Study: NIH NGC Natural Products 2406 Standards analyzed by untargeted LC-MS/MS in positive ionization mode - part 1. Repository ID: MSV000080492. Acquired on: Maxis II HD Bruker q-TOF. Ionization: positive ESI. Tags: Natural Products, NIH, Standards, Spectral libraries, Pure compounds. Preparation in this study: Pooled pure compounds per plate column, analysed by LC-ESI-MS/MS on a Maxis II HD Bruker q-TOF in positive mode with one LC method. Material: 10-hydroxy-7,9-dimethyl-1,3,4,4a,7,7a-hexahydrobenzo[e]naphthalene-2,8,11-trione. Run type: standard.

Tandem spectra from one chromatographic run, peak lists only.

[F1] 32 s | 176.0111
m/e | I(rel)
77.000 | 5
77.988 | 6
86.005 | 40
95.010 | 100
96.009 | 11
104.015 | 30
116.008 | 84
116.034 | 7
125.011 | 10
146.009 | 5

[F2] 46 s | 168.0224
m/e | I(rel)
93.000 | 24
99.012 | 24
100.002 | 52
101.003 | 43
102.000 | 29
108.018 | 100
109.011 | 21
111.004 | 25
120.980 | 29
138.020 | 30

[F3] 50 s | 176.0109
m/e | I(rel)
77.000 | 21
86.005 | 42
86.994 | 13
95.010 | 100
96.002 | 21
104.015 | 28
107.001 | 10
116.007 | 58
125.014 | 17
146.010 | 14

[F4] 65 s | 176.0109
m/e | I(rel)
86.005 | 33
86.993 | 18
95.010 | 100
104.016 | 41
107.000 | 6
115.978 | 8
116.008 | 36
116.094 | 12
125.013 | 12
146.010 | 21

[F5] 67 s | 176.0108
m/e | I(rel)
86.993 | 8
95.009 | 100
96.004 | 12
97.007 | 7
103.987 | 14
104.016 | 33
107.002 | 8
116.005 | 46
125.011 | 14
146.010 | 11

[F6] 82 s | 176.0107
m/e | I(rel)
77.000 | 24
86.005 | 23
86.993 | 18
94.910 | 7
95.010 | 100
96.001 | 22
104.013 | 40
116.006 | 41
125.014 | 18
146.008 | 23

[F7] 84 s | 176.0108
m/e | I(rel)
86.003 | 20
86.994 | 16
88.004 | 9
95.010 | 100
96.007 | 5
104.014 | 27
116.007 | 20
137.010 | 5
146.002 | 10
171.003 | 4

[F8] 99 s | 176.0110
m/e | I(rel)
77.000 | 11
77.987 | 7
86.004 | 38
86.995 | 9
95.010 | 100
99.001 | 7
104.016 | 26
116.008 | 28
125.012 | 14
146.008 | 17

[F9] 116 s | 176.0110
m/e | I(rel)
76.999 | 18
86.004 | 24
86.996 | 6
95.010 | 100
95.998 | 7
97.998 | 9
104.016 | 36
116.006 | 26
125.011 | 5
146.009 | 10

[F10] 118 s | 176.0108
m/e | I(rel)
77.004 | 12
86.004 | 36
95.010 | 100
95.987 | 7
96.010 | 9
104.015 | 36
116.008 | 46
116.997 | 10
118.004 | 7
146.009 | 8

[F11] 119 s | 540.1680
m/e | I(rel)
251.036 | 8
254.022 | 16
320.067 | 26
322.053 | 23
330.094 | 10
364.097 | 51
367.084 | 23
410.102 | 100
411.119 | 8
540.160 | 34

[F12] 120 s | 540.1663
m/e | I(rel)
251.036 | 19
254.021 | 19
320.067 | 24
322.048 | 40
364.097 | 100
365.096 | 15
367.084 | 47
368.087 | 20
410.101 | 99
540.165 | 38
